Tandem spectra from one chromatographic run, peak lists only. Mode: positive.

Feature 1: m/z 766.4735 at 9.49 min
|| Peak m/z || abundance ||
|| 81.067 || 20 ||
|| 87.041 || 27 ||
|| 99.076 || 29 ||
|| 108.080 || 28 ||
|| 117.085 || 30 ||
|| 157.115 || 20 ||
|| 175.126 || 26 ||
|| 233.165 || 25 ||
|| 375.182 || 19 ||
|| 389.212 || 19 ||
|| 393.188 || 23 ||
|| 396.225 || 24 ||
|| 440.235 || 19 ||
|| 527.313 || 19 ||
|| 712.433 || 20 ||
|| 717.808 || 23 ||
|| 764.461 || 28 ||
|| 766.474 || 999 ||

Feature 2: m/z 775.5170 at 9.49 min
|| Peak m/z || abundance ||
|| 115.072 || 382 ||
|| 117.086 || 630 ||
|| 175.126 || 375 ||
|| 233.165 || 299 ||
|| 331.195 || 376 ||
|| 389.236 || 999 ||
|| 447.275 || 849 ||
|| 448.279 || 438 ||
|| 505.313 || 987 ||
|| 506.317 || 300 ||
|| 563.356 || 717 ||
|| 621.394 || 629 ||
|| 622.396 || 308 ||
|| 679.433 || 482 ||
|| 737.471 || 415 ||
|| 751.466 || 460 ||
|| 751.795 || 398 ||
|| 752.139 || 379 ||

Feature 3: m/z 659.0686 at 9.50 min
|| Peak m/z || abundance ||
|| 117.083 || 12 ||
|| 133.080 || 17 ||
|| 175.122 || 11 ||
|| 313.180 || 13 ||
|| 330.179 || 12 ||
|| 338.188 || 11 ||
|| 363.177 || 10 ||
|| 375.215 || 15 ||
|| 389.226 || 16 ||
|| 421.219 || 13 ||
|| 433.247 || 10 ||
|| 447.265 || 12 ||
|| 454.258 || 11 ||
|| 505.309 || 12 ||
|| 563.341 || 13 ||
|| 639.370 || 15 ||
|| 656.896 || 11 ||
|| 659.067 || 999 ||

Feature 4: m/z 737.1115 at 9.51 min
|| Peak m/z || abundance ||
|| 89.055 || 14 ||
|| 133.078 || 18 ||
|| 157.113 || 25 ||
|| 352.197 || 13 ||
|| 367.193 || 14 ||
|| 392.209 || 12 ||
|| 419.237 || 12 ||
|| 439.753 || 13 ||
|| 541.310 || 13 ||
|| 658.737 || 13 ||
|| 681.406 || 13 ||
|| 682.738 || 14 ||
|| 683.391 || 16 ||
|| 688.073 || 17 ||
|| 688.755 || 15 ||
|| 734.094 || 20 ||
|| 734.432 || 20 ||
|| 737.112 || 999 ||

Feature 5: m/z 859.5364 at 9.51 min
|| Peak m/z || abundance ||
|| 99.075 || 13 ||
|| 157.113 || 10 ||
|| 201.116 || 12 ||
|| 259.152 || 9 ||
|| 266.163 || 10 ||
|| 389.225 || 22 ||
|| 447.268 || 15 ||
|| 505.308 || 13 ||
|| 535.313 || 12 ||
|| 563.344 || 14 ||
|| 593.349 || 9 ||
|| 621.385 || 10 ||
|| 651.390 || 10 ||
|| 680.424 || 10 ||
|| 709.428 || 12 ||
|| 856.016 || 16 ||
|| 856.870 || 11 ||
|| 859.538 || 999 ||

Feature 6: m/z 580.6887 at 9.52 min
|| Peak m/z || abundance ||
|| 117.085 || 25 ||
|| 133.080 || 18 ||
|| 233.161 || 16 ||
|| 263.171 || 17 ||
|| 313.182 || 27 ||
|| 347.187 || 20 ||
|| 361.203 || 18 ||
|| 389.229 || 44 ||
|| 424.245 || 21 ||
|| 438.258 || 20 ||
|| 447.268 || 39 ||
|| 477.275 || 16 ||
|| 482.291 || 17 ||
|| 496.302 || 16 ||
|| 505.309 || 25 ||
|| 563.345 || 28 ||
|| 569.336 || 16 ||
|| 580.688 || 999 ||

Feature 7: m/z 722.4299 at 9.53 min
|| Peak m/z || abundance ||
|| 117.082 || 13 ||
|| 133.079 || 17 ||
|| 144.066 || 12 ||
|| 175.120 || 18 ||
|| 233.160 || 13 ||
|| 360.193 || 12 ||
|| 396.214 || 13 ||
|| 419.236 || 15 ||
|| 425.228 || 15 ||
|| 453.263 || 12 ||
|| 493.264 || 13 ||
|| 498.262 || 13 ||
|| 595.320 || 12 ||
|| 719.407 || 19 ||
|| 719.659 || 12 ||
|| 719.742 || 17 ||
|| 720.409 || 14 ||
|| 722.429 || 999 ||

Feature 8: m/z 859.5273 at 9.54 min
|| Peak m/z || abundance ||
|| 115.065 || 12 ||
|| 175.121 || 13 ||
|| 233.155 || 17 ||
|| 389.221 || 16 ||
|| 447.262 || 33 ||
|| 563.341 || 12 ||
|| 564.326 || 12 ||
|| 709.428 || 17 ||
|| 766.109 || 13 ||
|| 800.137 || 14 ||
|| 800.471 || 12 ||
|| 814.810 || 23 ||
|| 815.147 || 31 ||
|| 815.479 || 19 ||
|| 815.806 || 16 ||
|| 825.481 || 14 ||
|| 829.484 || 12 ||
|| 859.527 || 999 ||

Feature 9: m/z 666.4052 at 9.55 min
|| Peak m/z || abundance ||
|| 117.083 || 427 ||
|| 177.099 || 292 ||
|| 349.162 || 263 ||
|| 380.720 || 240 ||
|| 389.216 || 335 ||
|| 447.256 || 580 ||
|| 448.267 || 249 ||
|| 476.262 || 378 ||
|| 505.295 || 281 ||
|| 534.293 || 259 ||
|| 563.337 || 355 ||
|| 621.368 || 424 ||
|| 644.049 || 819 ||
|| 644.380 || 999 ||
|| 644.717 || 871 ||
|| 645.053 || 285 ||
|| 664.056 || 363 ||
|| 664.385 || 330 ||

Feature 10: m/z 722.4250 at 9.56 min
|| Peak m/z || abundance ||
|| 87.037 || 12 ||
|| 89.053 || 15 ||
|| 99.072 || 15 ||
|| 117.080 || 16 ||
|| 133.076 || 18 ||
|| 175.120 || 18 ||
|| 177.098 || 15 ||
|| 389.200 || 14 ||
|| 403.216 || 13 ||
|| 432.236 || 12 ||
|| 476.263 || 13 ||
|| 637.369 || 12 ||
|| 668.723 || 12 ||
|| 681.395 || 12 ||
|| 719.406 || 11 ||
|| 719.742 || 30 ||
|| 720.427 || 12 ||
|| 722.425 || 999 ||

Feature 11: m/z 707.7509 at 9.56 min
|| Peak m/z || abundance ||
|| 115.066 || 15 ||
|| 117.083 || 16 ||
|| 133.076 || 22 ||
|| 197.097 || 17 ||
|| 313.177 || 15 ||
|| 363.173 || 18 ||
|| 391.203 || 22 ||
|| 403.219 || 19 ||
|| 446.249 || 20 ||
|| 454.248 || 19 ||
|| 638.372 || 18 ||
|| 659.390 || 22 ||
|| 659.724 || 19 ||
|| 667.381 || 16 ||
|| 681.386 || 21 ||
|| 705.065 || 27 ||
|| 705.406 || 19 ||
|| 707.751 || 999 ||

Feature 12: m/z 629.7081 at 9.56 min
|| Peak m/z || abundance ||
|| 117.081 || 33 ||
|| 133.077 || 18 ||
|| 157.109 || 24 ||
|| 177.100 || 25 ||
|| 313.175 || 17 ||
|| 435.230 || 21 ||
|| 447.259 || 18 ||
|| 449.239 || 19 ||
|| 493.263 || 23 ||
|| 497.277 || 16 ||
|| 505.295 || 16 ||
|| 533.296 || 17 ||
|| 535.298 || 16 ||
|| 563.334 || 16 ||
|| 627.350 || 17 ||
|| 627.858 || 59 ||
|| 628.108 || 92 ||
|| 629.707 || 999 ||

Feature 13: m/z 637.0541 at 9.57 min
|| Peak m/z || abundance ||
|| 115.069 || 479 ||
|| 117.083 || 544 ||
|| 319.147 || 525 ||
|| 345.180 || 688 ||
|| 374.197 || 788 ||
|| 377.187 || 503 ||
|| 380.215 || 507 ||
|| 389.221 || 975 ||
|| 403.216 || 999 ||
|| 409.237 || 509 ||
|| 432.237 || 574 ||
|| 447.260 || 655 ||
|| 461.256 || 535 ||
|| 490.275 || 666 ||
|| 519.296 || 490 ||
|| 615.372 || 527 ||
|| 634.037 || 474 ||
|| 634.364 || 777 ||

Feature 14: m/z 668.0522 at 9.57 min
|| Peak m/z || abundance ||
|| 133.075 || 55 ||
|| 144.066 || 45 ||
|| 352.200 || 48 ||
|| 360.188 || 45 ||
|| 447.257 || 89 ||
|| 491.245 || 46 ||
|| 505.279 || 68 ||
|| 563.333 || 64 ||
|| 581.309 || 47 ||
|| 621.374 || 54 ||
|| 644.049 || 225 ||
|| 644.380 || 172 ||
|| 644.708 || 88 ||
|| 645.053 || 46 ||
|| 648.705 || 90 ||
|| 649.059 || 62 ||
|| 650.373 || 44 ||
|| 668.053 || 999 ||

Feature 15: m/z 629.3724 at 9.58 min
|| Peak m/z || abundance ||
|| 87.039 || 14 ||
|| 108.079 || 13 ||
|| 115.066 || 14 ||
|| 117.080 || 14 ||
|| 177.101 || 12 ||
|| 319.149 || 19 ||
|| 352.188 || 17 ||
|| 389.221 || 18 ||
|| 391.201 || 13 ||
|| 410.724 || 18 ||
|| 435.224 || 14 ||
|| 446.250 || 13 ||
|| 447.259 || 33 ||
|| 497.277 || 15 ||
|| 505.297 || 21 ||
|| 563.328 || 16 ||
|| 627.860 || 29 ||
|| 629.371 || 999 ||

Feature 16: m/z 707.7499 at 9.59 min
|| Peak m/z || abundance ||
|| 115.066 || 11 ||
|| 117.082 || 10 ||
|| 133.077 || 17 ||
|| 381.210 || 13 ||
|| 391.203 || 11 ||
|| 396.208 || 10 ||
|| 424.743 || 10 ||
|| 453.255 || 14 ||
|| 477.263 || 16 ||
|| 547.306 || 11 ||
|| 637.367 || 14 ||
|| 651.373 || 10 ||
|| 659.055 || 16 ||
|| 659.395 || 10 ||
|| 675.377 || 10 ||
|| 704.731 || 14 ||
|| 705.393 || 11 ||
|| 707.750 || 999 ||

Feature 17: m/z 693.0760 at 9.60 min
|| Peak m/z || abundance ||
|| 117.082 || 17 ||
|| 144.065 || 15 ||
|| 177.098 || 14 ||
|| 331.184 || 14 ||
|| 374.194 || 18 ||
|| 377.186 || 17 ||
|| 391.202 || 15 ||
|| 405.215 || 17 ||
|| 410.222 || 21 ||
|| 421.202 || 15 ||
|| 477.267 || 21 ||
|| 644.385 || 15 ||
|| 644.715 || 22 ||
|| 690.058 || 17 ||
|| 690.411 || 28 ||
|| 690.721 || 15 ||
|| 690.920 || 23 ||
|| 693.076 || 999 ||

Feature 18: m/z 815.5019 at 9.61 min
|| Peak m/z || abundance ||
|| 99.073 || 8 ||
|| 117.082 || 10 ||
|| 186.109 || 12 ||
|| 389.225 || 18 ||
|| 447.262 || 23 ||
|| 505.298 || 16 ||
|| 506.305 || 8 ||
|| 563.332 || 20 ||
|| 621.379 || 17 ||
|| 679.412 || 14 ||
|| 680.423 || 11 ||
|| 737.457 || 11 ||
|| 756.452 || 8 ||
|| 771.121 || 17 ||
|| 771.452 || 11 ||
|| 771.788 || 9 ||
|| 795.486 || 11 ||
|| 815.503 || 999 ||

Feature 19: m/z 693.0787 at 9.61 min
|| Peak m/z || abundance ||
|| 117.083 || 25 ||
|| 305.132 || 10 ||
|| 375.207 || 13 ||
|| 381.202 || 17 ||
|| 403.222 || 14 ||
|| 417.228 || 11 ||
|| 477.262 || 11 ||
|| 526.299 || 11 ||
|| 562.331 || 10 ||
|| 644.386 || 12 ||
|| 667.384 || 11 ||
|| 675.640 || 10 ||
|| 681.394 || 10 ||
|| 690.061 || 12 ||
|| 690.398 || 16 ||
|| 690.727 || 14 ||
|| 690.925 || 12 ||
|| 693.079 || 999 ||

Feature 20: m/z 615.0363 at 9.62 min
|| Peak m/z || abundance ||
|| 99.072 || 15 ||
|| 108.079 || 25 ||
|| 117.081 || 31 ||
|| 331.180 || 15 ||
|| 333.161 || 14 ||
|| 380.217 || 13 ||
|| 389.222 || 31 ||
|| 391.196 || 12 ||
|| 405.214 || 21 ||
|| 406.218 || 14 ||
|| 419.224 || 16 ||
|| 447.261 || 17 ||
|| 505.300 || 28 ||
|| 507.280 || 12 ||
|| 521.281 || 14 ||
|| 563.338 || 18 ||
|| 613.360 || 12 ||
|| 615.035 || 999 ||

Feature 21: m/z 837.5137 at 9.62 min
|| Peak m/z || abundance ||
|| 117.082 || 26 ||
|| 244.147 || 15 ||
|| 389.224 || 12 ||
|| 409.237 || 14 ||
|| 447.262 || 22 ||
|| 467.269 || 13 ||
|| 505.300 || 14 ||
|| 549.326 || 15 ||
|| 563.340 || 21 ||
|| 607.357 || 11 ||
|| 621.375 || 20 ||
|| 679.413 || 12 ||
|| 680.421 || 12 ||
|| 771.112 || 13 ||
|| 785.460 || 22 ||
|| 785.799 || 32 ||
|| 786.129 || 20 ||
|| 837.514 || 999 ||

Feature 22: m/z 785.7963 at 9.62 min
|| Peak m/z || abundance ||
|| 117.083 || 25 ||
|| 177.102 || 21 ||
|| 447.250 || 20 ||
|| 463.257 || 16 ||
|| 476.752 || 18 ||
|| 477.267 || 18 ||
|| 483.261 || 22 ||
|| 637.368 || 16 ||
|| 695.413 || 22 ||
|| 731.743 || 27 ||
|| 732.405 || 19 ||
|| 737.111 || 27 ||
|| 737.428 || 19 ||
|| 738.748 || 19 ||
|| 782.778 || 16 ||
|| 783.104 || 28 ||
|| 783.456 || 20 ||
|| 785.795 || 999 ||

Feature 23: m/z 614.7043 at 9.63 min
|| Peak m/z || abundance ||
|| 117.083 || 22 ||
|| 133.076 || 11 ||
|| 157.110 || 11 ||
|| 175.122 || 17 ||
|| 233.159 || 12 ||
|| 313.178 || 16 ||
|| 331.183 || 18 ||
|| 347.180 || 16 ||
|| 371.212 || 11 ||
|| 389.224 || 40 ||
|| 417.745 || 11 ||
|| 438.262 || 11 ||
|| 447.263 || 36 ||
|| 463.262 || 12 ||
|| 505.301 || 13 ||
|| 506.296 || 11 ||
|| 563.340 || 12 ||
|| 614.704 || 999 ||

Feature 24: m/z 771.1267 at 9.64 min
|| Peak m/z || abundance ||
|| 99.075 || 16 ||
|| 117.084 || 16 ||
|| 133.079 || 24 ||
|| 403.212 || 15 ||
|| 439.245 || 20 ||
|| 451.227 || 20 ||
|| 461.266 || 17 ||
|| 512.292 || 20 ||
|| 585.339 || 15 ||
|| 716.754 || 23 ||
|| 717.083 || 17 ||
|| 722.100 || 15 ||
|| 722.430 || 32 ||
|| 768.108 || 16 ||
|| 768.446 || 17 ||
|| 768.770 || 19 ||
|| 769.445 || 17 ||
|| 771.128 || 999 ||

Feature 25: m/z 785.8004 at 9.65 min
|| Peak m/z || abundance ||
|| 87.039 || 20 ||
|| 133.082 || 26 ||
|| 144.067 || 26 ||
|| 151.077 || 19 ||
|| 166.077 || 20 ||
|| 177.100 || 23 ||
|| 382.191 || 20 ||
|| 440.230 || 24 ||
|| 498.770 || 21 ||
|| 563.322 || 21 ||
|| 579.312 || 19 ||
|| 585.340 || 21 ||
|| 731.433 || 28 ||
|| 731.759 || 21 ||
|| 736.763 || 23 ||
|| 737.436 || 34 ||
|| 741.786 || 21 ||
|| 785.800 || 999 ||

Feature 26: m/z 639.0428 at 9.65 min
|| Peak m/z || abundance ||
|| 197.103 || 44 ||
|| 374.703 || 38 ||
|| 389.227 || 37 ||
|| 424.223 || 33 ||
|| 461.257 || 46 ||
|| 490.280 || 39 ||
|| 505.303 || 45 ||
|| 563.337 || 53 ||
|| 603.370 || 34 ||
|| 614.700 || 114 ||
|| 615.037 || 97 ||
|| 615.372 || 75 ||
|| 615.704 || 50 ||
|| 621.373 || 42 ||
|| 622.386 || 36 ||
|| 636.891 || 47 ||
|| 637.142 || 34 ||
|| 639.042 || 999 ||

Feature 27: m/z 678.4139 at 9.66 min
|| Peak m/z || abundance ||
|| 115.069 || 13 ||
|| 117.086 || 11 ||
|| 133.078 || 10 ||
|| 374.204 || 10 ||
|| 389.227 || 12 ||
|| 424.243 || 12 ||
|| 435.231 || 10 ||
|| 447.266 || 13 ||
|| 453.252 || 11 ||
|| 477.279 || 10 ||
|| 505.301 || 10 ||
|| 577.344 || 11 ||
|| 593.352 || 11 ||
|| 621.388 || 11 ||
|| 675.403 || 24 ||
|| 675.644 || 17 ||
|| 675.902 || 14 ||
|| 678.414 || 999 ||

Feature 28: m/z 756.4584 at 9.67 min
|| Peak m/z || abundance ||
|| 117.083 || 11 ||
|| 133.077 || 16 ||
|| 352.198 || 12 ||
|| 360.185 || 12 ||
|| 424.234 || 13 ||
|| 446.260 || 13 ||
|| 490.285 || 12 ||
|| 526.326 || 11 ||
|| 533.314 || 14 ||
|| 555.337 || 11 ||
|| 639.362 || 11 ||
|| 702.746 || 13 ||
|| 707.420 || 19 ||
|| 707.760 || 30 ||
|| 708.096 || 22 ||
|| 753.445 || 17 ||
|| 754.104 || 12 ||
|| 756.457 || 999 ||

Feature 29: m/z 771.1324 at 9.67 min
|| Peak m/z || abundance ||
|| 133.076 || 12 ||
|| 151.073 || 13 ||
|| 377.192 || 14 ||
|| 411.235 || 13 ||
|| 418.731 || 12 ||
|| 491.287 || 14 ||
|| 549.819 || 14 ||
|| 623.363 || 14 ||
|| 717.086 || 16 ||
|| 717.771 || 12 ||
|| 722.096 || 14 ||
|| 722.778 || 14 ||
|| 723.443 || 16 ||
|| 726.770 || 18 ||
|| 768.767 || 12 ||
|| 769.109 || 16 ||
|| 769.219 || 13 ||
|| 771.131 || 999 ||

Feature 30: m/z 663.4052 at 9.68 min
|| Peak m/z || abundance ||
|| 115.071 || 18 ||
|| 117.083 || 20 ||
|| 133.077 || 20 ||
|| 157.109 || 20 ||
|| 435.228 || 14 ||
|| 447.266 || 21 ||
|| 461.268 || 19 ||
|| 463.261 || 19 ||
|| 535.316 || 20 ||
|| 565.323 || 16 ||
|| 593.353 || 14 ||
|| 595.330 || 15 ||
|| 615.046 || 14 ||
|| 651.388 || 15 ||
|| 660.712 || 22 ||
|| 661.054 || 16 ||
|| 661.387 || 19 ||
|| 663.404 || 999 ||

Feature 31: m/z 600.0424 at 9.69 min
|| Peak m/z || abundance ||
|| 117.086 || 28 ||
|| 313.186 || 23 ||
|| 361.204 || 17 ||
|| 389.234 || 26 ||
|| 395.236 || 14 ||
|| 405.221 || 16 ||
|| 419.242 || 23 ||
|| 433.259 || 13 ||
|| 447.274 || 28 ||
|| 463.266 || 14 ||
|| 477.280 || 14 ||
|| 483.296 || 18 ||
|| 505.316 || 20 ||
|| 511.305 || 18 ||
|| 563.354 || 22 ||
|| 593.383 || 15 ||
|| 594.368 || 17 ||
|| 600.043 || 999 ||

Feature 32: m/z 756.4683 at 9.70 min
|| Peak m/z || abundance ||
|| 115.071 || 13 ||
|| 117.085 || 12 ||
|| 144.069 || 12 ||
|| 177.103 || 16 ||
|| 349.165 || 13 ||
|| 374.209 || 13 ||
|| 426.243 || 12 ||
|| 439.252 || 15 ||
|| 440.252 || 13 ||
|| 447.273 || 12 ||
|| 519.305 || 16 ||
|| 579.351 || 15 ||
|| 695.423 || 14 ||
|| 707.438 || 13 ||
|| 707.771 || 13 ||
|| 708.108 || 17 ||
|| 753.460 || 15 ||
|| 756.470 || 999 ||

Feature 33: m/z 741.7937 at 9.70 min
|| Peak m/z || abundance ||
|| 115.070 || 15 ||
|| 133.079 || 27 ||
|| 177.103 || 16 ||
|| 352.203 || 12 ||
|| 388.223 || 14 ||
|| 418.241 || 14 ||
|| 477.283 || 13 ||
|| 687.419 || 19 ||
|| 692.764 || 22 ||
|| 693.099 || 12 ||
|| 693.434 || 17 ||
|| 695.424 || 13 ||
|| 738.766 || 12 ||
|| 738.780 || 12 ||
|| 739.104 || 23 ||
|| 739.436 || 12 ||
|| 740.112 || 11 ||
|| 741.794 || 999 ||

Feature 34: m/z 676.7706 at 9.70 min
|| Peak m/z || abundance ||
|| 133.080 || 612 ||
|| 175.126 || 447 ||
|| 177.108 || 444 ||
|| 313.183 || 783 ||
|| 389.231 || 519 ||
|| 433.262 || 524 ||
|| 447.272 || 999 ||
|| 454.260 || 499 ||
|| 461.268 || 445 ||
|| 483.283 || 799 ||
|| 505.314 || 733 ||
|| 545.347 || 477 ||
|| 563.350 || 798 ||
|| 621.394 || 493 ||
|| 673.075 || 616 ||
|| 673.413 || 951 ||
|| 673.674 || 559 ||
|| 673.745 || 810 ||

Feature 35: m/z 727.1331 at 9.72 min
|| Peak m/z || abundance ||
|| 133.084 || 20 ||
|| 175.128 || 15 ||
|| 439.271 || 15 ||
|| 449.260 || 17 ||
|| 461.275 || 16 ||
|| 468.286 || 18 ||
|| 507.303 || 18 ||
|| 653.394 || 16 ||
|| 678.101 || 22 ||
|| 678.435 || 26 ||
|| 678.770 || 38 ||
|| 679.109 || 24 ||
|| 723.448 || 16 ||
|| 724.109 || 22 ||
|| 724.447 || 15 ||
|| 724.783 || 17 ||
|| 725.121 || 17 ||
|| 727.132 || 999 ||

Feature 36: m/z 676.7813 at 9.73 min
|| Peak m/z || abundance ||
|| 117.088 || 392 ||
|| 331.198 || 441 ||
|| 380.232 || 336 ||
|| 389.240 || 456 ||
|| 447.281 || 659 ||
|| 454.277 || 349 ||
|| 483.286 || 408 ||
|| 505.323 || 573 ||
|| 512.312 || 370 ||
|| 541.327 || 417 ||
|| 563.358 || 372 ||
|| 570.349 || 395 ||
|| 621.401 || 512 ||
|| 673.091 || 793 ||
|| 673.428 || 999 ||
|| 673.758 || 937 ||
|| 673.942 || 483 ||
|| 674.094 || 561 ||

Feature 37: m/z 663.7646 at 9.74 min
|| Peak m/z || abundance ||
|| 117.091 || 13 ||
|| 133.082 || 9 ||
|| 177.108 || 9 ||
|| 319.167 || 10 ||
|| 371.231 || 11 ||
|| 389.242 || 12 ||
|| 403.239 || 14 ||
|| 432.266 || 12 ||
|| 433.265 || 11 ||
|| 447.283 || 18 ||
|| 461.275 || 14 ||
|| 490.300 || 10 ||
|| 505.324 || 10 ||
|| 563.366 || 19 ||
|| 609.377 || 9 ||
|| 621.410 || 11 ||
|| 660.903 || 10 ||
|| 663.765 || 999 ||

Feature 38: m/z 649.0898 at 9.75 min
|| Peak m/z || abundance ||
|| 99.077 || 15 ||
|| 117.089 || 24 ||
|| 157.118 || 12 ||
|| 175.129 || 10 ||
|| 186.118 || 10 ||
|| 351.216 || 11 ||
|| 371.236 || 10 ||
|| 375.227 || 10 ||
|| 381.228 || 10 ||
|| 389.241 || 19 ||
|| 447.281 || 26 ||
|| 468.291 || 14 ||
|| 487.315 || 10 ||
|| 505.322 || 25 ||
|| 565.343 || 10 ||
|| 621.396 || 11 ||
|| 631.639 || 10 ||
|| 649.088 || 999 ||

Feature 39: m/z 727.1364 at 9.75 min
|| Peak m/z || abundance ||
|| 117.088 || 12 ||
|| 133.082 || 11 ||
|| 173.092 || 8 ||
|| 375.229 || 10 ||
|| 388.238 || 10 ||
|| 424.260 || 8 ||
|| 432.262 || 10 ||
|| 461.274 || 11 ||
|| 563.366 || 8 ||
|| 609.373 || 9 ||
|| 678.101 || 15 ||
|| 678.436 || 13 ||
|| 678.776 || 15 ||
|| 695.446 || 8 ||
|| 724.107 || 10 ||
|| 724.807 || 10 ||
|| 725.451 || 15 ||
|| 727.136 || 999 ||

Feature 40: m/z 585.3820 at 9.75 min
|| Peak m/z || abundance ||
|| 107.969 || 13 ||
|| 117.090 || 18 ||
|| 175.128 || 15 ||
|| 255.152 || 13 ||
|| 331.210 || 15 ||
|| 375.225 || 13 ||
|| 389.246 || 13 ||
|| 433.270 || 15 ||
|| 447.281 || 40 ||
|| 460.285 || 15 ||
|| 489.312 || 21 ||
|| 505.323 || 15 ||
|| 563.363 || 21 ||
|| 583.388 || 15 ||
|| 583.868 || 44 ||
|| 585.380 || 999 ||

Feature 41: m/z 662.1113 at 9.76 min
|| Peak m/z || abundance ||
|| 175.131 || 340 ||
|| 186.121 || 472 ||
|| 319.166 || 421 ||
|| 351.217 || 381 ||
|| 377.206 || 405 ||
|| 389.244 || 531 ||
|| 403.240 || 402 ||
|| 432.262 || 432 ||
|| 447.283 || 580 ||
|| 461.280 || 586 ||
|| 490.303 || 403 ||
|| 505.324 || 633 ||
|| 563.364 || 773 ||
|| 621.408 || 438 ||
|| 658.417 || 370 ||
|| 658.753 || 999 ||
|| 659.090 || 767 ||
|| 659.424 || 430 ||

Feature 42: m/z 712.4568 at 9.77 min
|| Peak m/z || abundance ||
|| 115.072 || 13 ||
|| 117.087 || 11 ||
|| 133.083 || 11 ||
|| 374.215 || 10 ||
|| 388.229 || 12 ||
|| 391.218 || 15 ||
|| 410.244 || 13 ||
|| 449.259 || 15 ||
|| 461.278 || 13 ||
|| 468.283 || 11 ||
|| 663.421 || 12 ||
|| 663.755 || 19 ||
|| 664.090 || 10 ||
|| 664.424 || 16 ||
|| 709.445 || 17 ||
|| 710.211 || 14 ||
|| 710.459 || 14 ||
|| 712.456 || 999 ||

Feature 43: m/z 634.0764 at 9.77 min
|| Peak m/z || abundance ||
|| 117.087 || 17 ||
|| 157.119 || 13 ||
|| 175.127 || 12 ||
|| 361.210 || 17 ||
|| 389.237 || 22 ||
|| 391.217 || 17 ||
|| 419.243 || 13 ||
|| 433.268 || 13 ||
|| 447.277 || 30 ||
|| 448.284 || 15 ||
|| 504.317 || 16 ||
|| 563.362 || 26 ||
|| 621.405 || 19 ||
|| 631.390 || 52 ||
|| 631.640 || 46 ||
|| 631.890 || 47 ||
|| 632.142 || 34 ||
|| 634.074 || 999 ||

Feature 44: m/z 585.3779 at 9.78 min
|| Peak m/z || abundance ||
|| 117.091 || 17 ||
|| 166.084 || 17 ||
|| 299.177 || 17 ||
|| 389.244 || 35 ||
|| 431.765 || 16 ||
|| 432.261 || 15 ||
|| 438.785 || 18 ||
|| 447.281 || 40 ||
|| 460.788 || 20 ||
|| 467.300 || 18 ||
|| 506.321 || 14 ||
|| 518.324 || 17 ||
|| 549.358 || 17 ||
|| 565.335 || 17 ||
|| 583.368 || 14 ||
|| 583.535 || 20 ||
|| 583.869 || 18 ||
|| 585.377 || 999 ||

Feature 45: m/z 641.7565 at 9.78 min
|| Peak m/z || abundance ||
|| 117.088 || 596 ||
|| 177.107 || 518 ||
|| 233.166 || 501 ||
|| 313.190 || 553 ||
|| 331.205 || 578 ||
|| 333.177 || 685 ||
|| 380.231 || 485 ||
|| 381.230 || 513 ||
|| 389.241 || 999 ||
|| 391.219 || 592 ||
|| 410.748 || 535 ||
|| 438.276 || 467 ||
|| 439.266 || 739 ||
|| 439.770 || 480 ||
|| 447.279 || 815 ||
|| 468.288 || 576 ||
|| 505.321 || 617 ||
|| 507.300 || 568 ||

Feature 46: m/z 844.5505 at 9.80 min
|| Peak m/z || abundance ||
|| 117.088 || 11 ||
|| 215.136 || 10 ||
|| 233.164 || 10 ||
|| 371.229 || 10 ||
|| 389.234 || 20 ||
|| 447.279 || 16 ||
|| 505.312 || 23 ||
|| 563.356 || 18 ||
|| 621.394 || 16 ||
|| 679.433 || 20 ||
|| 737.479 || 12 ||
|| 738.477 || 11 ||
|| 790.159 || 27 ||
|| 790.496 || 25 ||
|| 790.826 || 23 ||
|| 841.886 || 13 ||
|| 842.216 || 11 ||
|| 844.551 || 999 ||

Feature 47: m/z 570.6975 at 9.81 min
|| Peak m/z || abundance ||
|| 115.071 || 16 ||
|| 117.086 || 12 ||
|| 273.164 || 13 ||
|| 313.189 || 12 ||
|| 380.238 || 15 ||
|| 389.237 || 14 ||
|| 390.240 || 12 ||
|| 438.272 || 12 ||
|| 445.254 || 15 ||
|| 447.272 || 38 ||
|| 448.281 || 14 ||
|| 488.164 || 12 ||
|| 505.317 || 12 ||
|| 549.340 || 14 ||
|| 563.352 || 40 ||
|| 570.696 || 999 ||

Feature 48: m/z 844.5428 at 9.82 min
|| Peak m/z || abundance ||
|| 117.086 || 24 ||
|| 157.116 || 10 ||
|| 244.155 || 11 ||
|| 389.231 || 16 ||
|| 447.273 || 16 ||
|| 505.308 || 25 ||
|| 506.320 || 13 ||
|| 563.350 || 17 ||
|| 621.392 || 17 ||
|| 679.426 || 20 ||
|| 737.466 || 17 ||
|| 790.152 || 23 ||
|| 790.482 || 36 ||
|| 790.821 || 37 ||
|| 795.508 || 9 ||
|| 841.539 || 18 ||
|| 842.205 || 17 ||
|| 844.544 || 999 ||

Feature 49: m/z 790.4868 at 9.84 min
|| Peak m/z || abundance ||
|| 99.072 || 19 ||
|| 133.077 || 30 ||
|| 157.112 || 22 ||
|| 388.230 || 28 ||
|| 432.257 || 22 ||
|| 465.246 || 18 ||
|| 483.792 || 19 ||
|| 592.326 || 19 ||
|| 697.414 || 18 ||
|| 698.102 || 24 ||
|| 727.108 || 26 ||
|| 736.112 || 21 ||
|| 741.797 || 24 ||
|| 742.125 || 31 ||
|| 753.456 || 19 ||
|| 771.139 || 22 ||
|| 788.129 || 20 ||
|| 790.487 || 999 ||

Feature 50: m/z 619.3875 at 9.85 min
|| Peak m/z || abundance ||
|| 117.086 || 20 ||
|| 157.117 || 14 ||
|| 233.165 || 12 ||
|| 331.191 || 12 ||
|| 361.202 || 19 ||
|| 389.231 || 18 ||
|| 393.951 || 13 ||
|| 409.248 || 18 ||
|| 447.273 || 22 ||
|| 448.272 || 15 ||
|| 477.970 || 12 ||
|| 505.308 || 24 ||
|| 506.307 || 12 ||
|| 535.319 || 11 ||
|| 539.982 || 43 ||
|| 557.988 || 13 ||
|| 563.352 || 24 ||
|| 619.387 || 999 ||

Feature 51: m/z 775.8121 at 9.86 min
|| Peak m/z || abundance ||
|| 99.075 || 22 ||
|| 177.104 || 18 ||
|| 188.099 || 17 ||
|| 393.181 || 17 ||
|| 395.222 || 22 ||
|| 410.242 || 16 ||
|| 425.237 || 23 ||
|| 439.255 || 23 ||
|| 607.345 || 16 ||
|| 712.431 || 16 ||
|| 722.103 || 16 ||
|| 726.779 || 35 ||
|| 727.113 || 19 ||
|| 727.447 || 46 ||
|| 727.782 || 21 ||
|| 728.120 || 17 ||
|| 771.810 || 16 ||
|| 775.813 || 999 ||

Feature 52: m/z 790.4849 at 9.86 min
|| Peak m/z || abundance ||
|| 117.084 || 20 ||
|| 133.078 || 20 ||
|| 144.072 || 19 ||
|| 166.096 || 28 ||
|| 389.230 || 22 ||
|| 426.222 || 22 ||
|| 463.262 || 19 ||
|| 477.274 || 18 ||
|| 556.825 || 18 ||
|| 697.431 || 30 ||
|| 731.446 || 21 ||
|| 741.774 || 24 ||
|| 742.118 || 21 ||
|| 742.466 || 39 ||
|| 746.131 || 41 ||
|| 746.466 || 38 ||
|| 746.792 || 20 ||
|| 790.486 || 999 ||

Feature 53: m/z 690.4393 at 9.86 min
|| Peak m/z || abundance ||
|| 117.085 || 999 ||
|| 173.090 || 715 ||
|| 175.125 || 545 ||
|| 177.103 || 562 ||
|| 367.205 || 475 ||
|| 380.225 || 539 ||
|| 389.233 || 623 ||
|| 396.223 || 510 ||
|| 409.248 || 469 ||
|| 425.242 || 699 ||
|| 447.270 || 661 ||
|| 483.274 || 512 ||
|| 505.312 || 608 ||
|| 512.298 || 597 ||
|| 541.323 || 490 ||
|| 621.390 || 487 ||
|| 668.081 || 626 ||
|| 687.413 || 506 ||

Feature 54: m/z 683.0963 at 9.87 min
|| Peak m/z || abundance ||
|| 157.115 || 8 ||
|| 175.125 || 10 ||
|| 333.173 || 7 ||
|| 377.201 || 8 ||
|| 403.235 || 9 ||
|| 410.245 || 9 ||
|| 435.242 || 8 ||
|| 447.276 || 14 ||
|| 460.267 || 7 ||
|| 461.270 || 9 ||
|| 468.276 || 8 ||
|| 479.258 || 8 ||
|| 505.314 || 11 ||
|| 519.304 || 10 ||
|| 551.316 || 8 ||
|| 621.390 || 12 ||
|| 679.430 || 11 ||
|| 683.097 || 999 ||

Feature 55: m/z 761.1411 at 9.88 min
|| Peak m/z || abundance ||
|| 117.085 || 24 ||
|| 166.084 || 12 ||
|| 347.190 || 15 ||
|| 407.215 || 13 ||
|| 417.742 || 12 ||
|| 419.237 || 12 ||
|| 432.246 || 13 ||
|| 446.269 || 14 ||
|| 454.765 || 17 ||
|| 482.292 || 17 ||
|| 490.284 || 25 ||
|| 695.414 || 15 ||
|| 697.766 || 16 ||
|| 712.110 || 20 ||
|| 712.439 || 28 ||
|| 712.781 || 29 ||
|| 713.114 || 17 ||
|| 761.142 || 999 ||

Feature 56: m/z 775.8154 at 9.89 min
|| Peak m/z || abundance ||
|| 133.078 || 21 ||
|| 375.204 || 16 ||
|| 405.233 || 17 ||
|| 433.249 || 20 ||
|| 447.258 || 17 ||
|| 460.268 || 16 ||
|| 498.294 || 17 ||
|| 540.307 || 16 ||
|| 600.352 || 18 ||
|| 683.437 || 19 ||
|| 712.438 || 21 ||
|| 721.769 || 23 ||
|| 722.113 || 23 ||
|| 727.124 || 16 ||
|| 727.427 || 16 ||
|| 731.451 || 26 ||
|| 731.796 || 28 ||
|| 775.817 || 999 ||

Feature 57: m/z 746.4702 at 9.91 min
|| Peak m/z || abundance ||
|| 115.068 || 11 ||
|| 133.082 || 20 ||
|| 367.213 || 11 ||
|| 410.239 || 13 ||
|| 417.250 || 12 ||
|| 419.244 || 16 ||
|| 439.753 || 16 ||
|| 453.283 || 14 ||
|| 668.755 || 12 ||
|| 692.441 || 13 ||
|| 695.430 || 12 ||
|| 697.440 || 24 ||
|| 697.774 || 25 ||
|| 698.107 || 38 ||
|| 725.444 || 14 ||
|| 744.095 || 12 ||
|| 744.454 || 16 ||
|| 746.469 || 999 ||

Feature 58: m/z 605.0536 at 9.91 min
|| Peak m/z || abundance ||
|| 117.088 || 10 ||
|| 233.166 || 10 ||
|| 331.193 || 9 ||
|| 373.229 || 11 ||
|| 389.235 || 23 ||
|| 402.244 || 14 ||
|| 402.746 || 11 ||
|| 409.254 || 11 ||
|| 429.269 || 11 ||
|| 431.260 || 14 ||
|| 433.262 || 9 ||
|| 438.277 || 12 ||
|| 447.278 || 18 ||
|| 491.301 || 13 ||
|| 549.338 || 9 ||
|| 550.338 || 9 ||
|| 563.354 || 12 ||
|| 605.052 || 999 ||

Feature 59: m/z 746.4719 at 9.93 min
|| Peak m/z || abundance ||
|| 177.105 || 12 ||
|| 388.224 || 9 ||
|| 389.236 || 10 ||
|| 425.243 || 10 ||
|| 461.272 || 10 ||
|| 469.274 || 10 ||
|| 475.283 || 12 ||
|| 519.311 || 10 ||
|| 534.320 || 11 ||
|| 576.346 || 10 ||
|| 681.408 || 9 ||
|| 697.446 || 21 ||
|| 697.778 || 18 ||
|| 698.107 || 17 ||
|| 698.447 || 11 ||
|| 709.449 || 9 ||
|| 715.700 || 10 ||
|| 746.471 || 999 ||

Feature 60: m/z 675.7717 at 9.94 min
|| Peak m/z || abundance ||
|| 133.081 || 489 ||
|| 175.126 || 417 ||
|| 313.189 || 522 ||
|| 319.168 || 440 ||
|| 374.210 || 492 ||
|| 374.715 || 501 ||
|| 377.198 || 449 ||
|| 380.232 || 436 ||
|| 403.234 || 660 ||
|| 409.252 || 757 ||
|| 432.251 || 719 ||
|| 432.754 || 506 ||
|| 435.240 || 432 ||
|| 447.279 || 586 ||
|| 461.274 || 631 ||
|| 467.292 || 519 ||
|| 653.414 || 999 ||
|| 653.750 || 811 ||

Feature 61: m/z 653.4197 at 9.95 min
|| Peak m/z || abundance ||
|| 117.088 || 20 ||
|| 175.126 || 11 ||
|| 347.192 || 10 ||
|| 373.221 || 12 ||
|| 388.231 || 10 ||
|| 389.237 || 21 ||
|| 405.230 || 14 ||
|| 417.256 || 10 ||
|| 446.273 || 10 ||
|| 447.278 || 22 ||
|| 467.294 || 10 ||
|| 505.317 || 13 ||
|| 562.345 || 10 ||
|| 579.350 || 13 ||
|| 621.402 || 12 ||
|| 637.392 || 9 ||
|| 651.417 || 10 ||
|| 653.419 || 999 ||

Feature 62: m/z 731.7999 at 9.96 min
|| Peak m/z || abundance ||
|| 175.126 || 14 ||
|| 373.215 || 9 ||
|| 375.225 || 9 ||
|| 388.227 || 11 ||
|| 403.238 || 10 ||
|| 410.246 || 8 ||
|| 417.250 || 9 ||
|| 446.270 || 9 ||
|| 453.278 || 9 ||
|| 461.279 || 8 ||
|| 482.296 || 10 ||
|| 519.308 || 10 ||
|| 677.761 || 9 ||
|| 682.760 || 12 ||
|| 683.095 || 14 ||
|| 683.434 || 9 ||
|| 725.438 || 9 ||
|| 731.802 || 999 ||

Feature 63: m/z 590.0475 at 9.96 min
|| Peak m/z || abundance ||
|| 117.088 || 25 ||
|| 157.102 || 16 ||
|| 313.187 || 18 ||
|| 380.235 || 16 ||
|| 389.236 || 24 ||
|| 400.244 || 16 ||
|| 409.247 || 26 ||
|| 447.281 || 46 ||
|| 448.281 || 23 ||
|| 467.291 || 14 ||
|| 496.817 || 14 ||
|| 505.318 || 15 ||
|| 506.318 || 14 ||
|| 563.362 || 16 ||
|| 564.363 || 18 ||
|| 587.391 || 14 ||
|| 587.599 || 13 ||
|| 590.047 || 999 ||

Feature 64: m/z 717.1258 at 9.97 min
|| Peak m/z || abundance ||
|| 89.057 || 13 ||
|| 103.070 || 12 ||
|| 117.087 || 20 ||
|| 133.082 || 13 ||
|| 157.117 || 12 ||
|| 347.194 || 15 ||
|| 424.260 || 12 ||
|| 446.266 || 17 ||
|| 468.278 || 13 ||
|| 504.313 || 17 ||
|| 548.332 || 11 ||
|| 668.089 || 32 ||
|| 668.423 || 16 ||
|| 668.765 || 24 ||
|| 669.090 || 13 ||
|| 713.443 || 12 ||
|| 715.436 || 13 ||
|| 717.126 || 999 ||

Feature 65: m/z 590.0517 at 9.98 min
|| Peak m/z || abundance ||
|| 117.087 || 10 ||
|| 157.117 || 9 ||
|| 175.130 || 13 ||
|| 233.166 || 9 ||
|| 313.195 || 12 ||
|| 331.203 || 10 ||
|| 342.209 || 10 ||
|| 380.238 || 10 ||
|| 389.239 || 28 ||
|| 390.244 || 18 ||
|| 409.253 || 10 ||
|| 429.270 || 10 ||
|| 447.279 || 30 ||
|| 496.823 || 11 ||
|| 505.322 || 20 ||
|| 563.364 || 17 ||
|| 588.128 || 10 ||
|| 590.051 || 999 ||

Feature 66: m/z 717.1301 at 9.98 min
|| Peak m/z || abundance ||
|| 117.089 || 14 ||
|| 133.085 || 9 ||
|| 157.118 || 12 ||
|| 395.240 || 13 ||
|| 410.249 || 10 ||
|| 424.261 || 10 ||
|| 425.255 || 9 ||
|| 432.256 || 15 ||
|| 446.274 || 13 ||
|| 449.261 || 10 ||
|| 475.296 || 10 ||
|| 490.292 || 10 ||
|| 593.373 || 10 ||
|| 668.101 || 13 ||
|| 668.435 || 13 ||
|| 668.769 || 20 ||
|| 669.095 || 16 ||
|| 717.130 || 999 ||

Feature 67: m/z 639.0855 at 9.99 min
|| Peak m/z || abundance ||
|| 117.088 || 22 ||
|| 157.119 || 12 ||
|| 175.131 || 17 ||
|| 186.119 || 15 ||
|| 351.214 || 17 ||
|| 361.207 || 11 ||
|| 371.229 || 14 ||
|| 389.241 || 21 ||
|| 390.241 || 11 ||
|| 419.257 || 22 ||
|| 424.261 || 13 ||
|| 438.776 || 12 ||
|| 447.285 || 26 ||
|| 505.325 || 19 ||
|| 511.319 || 14 ||
|| 563.361 || 13 ||
|| 621.398 || 15 ||
|| 639.083 || 999 ||

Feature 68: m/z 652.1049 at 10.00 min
|| Peak m/z || abundance ||
|| 117.089 || 674 ||
|| 347.195 || 580 ||
|| 359.213 || 467 ||
|| 371.227 || 674 ||
|| 389.239 || 978 ||
|| 405.237 || 478 ||
|| 409.255 || 616 ||
|| 417.252 || 442 ||
|| 417.751 || 414 ||
|| 446.274 || 586 ||
|| 447.283 || 999 ||
|| 475.298 || 589 ||
|| 504.312 || 438 ||
|| 505.325 || 629 ||
|| 533.332 || 640 ||
|| 563.363 || 874 ||
|| 621.402 || 827 ||
|| 649.417 || 539 ||

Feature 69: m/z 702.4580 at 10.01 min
|| Peak m/z || abundance ||
|| 117.088 || 14 ||
|| 175.128 || 16 ||
|| 388.234 || 14 ||
|| 405.235 || 20 ||
|| 410.244 || 12 ||
|| 417.254 || 13 ||
|| 460.281 || 12 ||
|| 482.304 || 13 ||
|| 507.304 || 13 ||
|| 563.363 || 13 ||
|| 637.403 || 17 ||
|| 653.429 || 21 ||
|| 653.755 || 25 ||
|| 654.092 || 25 ||
|| 654.422 || 16 ||
|| 699.459 || 17 ||
|| 700.691 || 16 ||
|| 702.458 || 999 ||

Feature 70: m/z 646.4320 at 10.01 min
|| Peak m/z || abundance ||
|| 117.089 || 626 ||
|| 347.197 || 737 ||
|| 351.218 || 475 ||
|| 359.213 || 552 ||
|| 388.234 || 947 ||
|| 389.244 || 999 ||
|| 405.237 || 722 ||
|| 409.261 || 812 ||
|| 417.254 || 999 ||
|| 424.260 || 473 ||
|| 438.285 || 900 ||
|| 445.269 || 584 ||
|| 446.279 || 814 ||
|| 447.283 || 843 ||
|| 463.278 || 993 ||
|| 475.296 || 765 ||
|| 475.798 || 612 ||
|| 563.366 || 539 ||

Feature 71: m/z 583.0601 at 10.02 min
|| Peak m/z || abundance ||
|| 175.128 || 563 ||
|| 313.191 || 365 ||
|| 331.204 || 225 ||
|| 351.216 || 352 ||
|| 371.229 || 421 ||
|| 380.242 || 450 ||
|| 389.242 || 778 ||
|| 400.250 || 231 ||
|| 409.257 || 543 ||
|| 429.271 || 371 ||
|| 438.280 || 403 ||
|| 447.285 || 999 ||
|| 467.806 || 310 ||
|| 468.298 || 224 ||
|| 487.321 || 230 ||
|| 496.316 || 328 ||
|| 505.323 || 315 ||
|| 563.363 || 264 ||

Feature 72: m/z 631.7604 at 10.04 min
|| Peak m/z || abundance ||
|| 117.090 || 999 ||
|| 175.129 || 406 ||
|| 361.213 || 571 ||
|| 366.225 || 597 ||
|| 371.235 || 515 ||
|| 380.239 || 514 ||
|| 389.246 || 889 ||
|| 395.245 || 631 ||
|| 409.260 || 396 ||
|| 419.255 || 986 ||
|| 424.265 || 593 ||
|| 438.283 || 579 ||
|| 447.285 || 676 ||
|| 453.287 || 520 ||
|| 460.295 || 399 ||
|| 467.301 || 424 ||
|| 482.813 || 463 ||
|| 563.363 || 399 ||

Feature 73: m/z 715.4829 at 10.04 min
|| Peak m/z || abundance ||
|| 186.124 || 310 ||
|| 389.244 || 721 ||
|| 438.280 || 460 ||
|| 447.287 || 563 ||
|| 454.780 || 333 ||
|| 483.294 || 515 ||
|| 505.325 || 393 ||
|| 506.327 || 364 ||
|| 512.311 || 501 ||
|| 512.817 || 348 ||
|| 541.334 || 358 ||
|| 563.367 || 475 ||
|| 621.411 || 326 ||
|| 679.455 || 559 ||
|| 711.790 || 467 ||
|| 712.123 || 999 ||
|| 712.458 || 900 ||
|| 712.802 || 489 ||

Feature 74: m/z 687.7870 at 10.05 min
|| Peak m/z || abundance ||
|| 108.085 || 15 ||
|| 115.073 || 13 ||
|| 117.088 || 21 ||
|| 186.120 || 13 ||
|| 361.211 || 14 ||
|| 366.228 || 14 ||
|| 389.245 || 18 ||
|| 405.236 || 24 ||
|| 419.256 || 17 ||
|| 447.286 || 14 ||
|| 463.285 || 12 ||
|| 468.289 || 12 ||
|| 638.757 || 16 ||
|| 639.089 || 29 ||
|| 639.418 || 30 ||
|| 652.415 || 13 ||
|| 686.259 || 13 ||
|| 687.786 || 999 ||

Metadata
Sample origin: Mus musculus
Mass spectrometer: maXis
Treatment: drinking water only (control)
Time: day after treatment: d14
Material: feces
Treatment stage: Post-treatment
Method: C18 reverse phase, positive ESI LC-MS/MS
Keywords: Metabolomics
MassIVE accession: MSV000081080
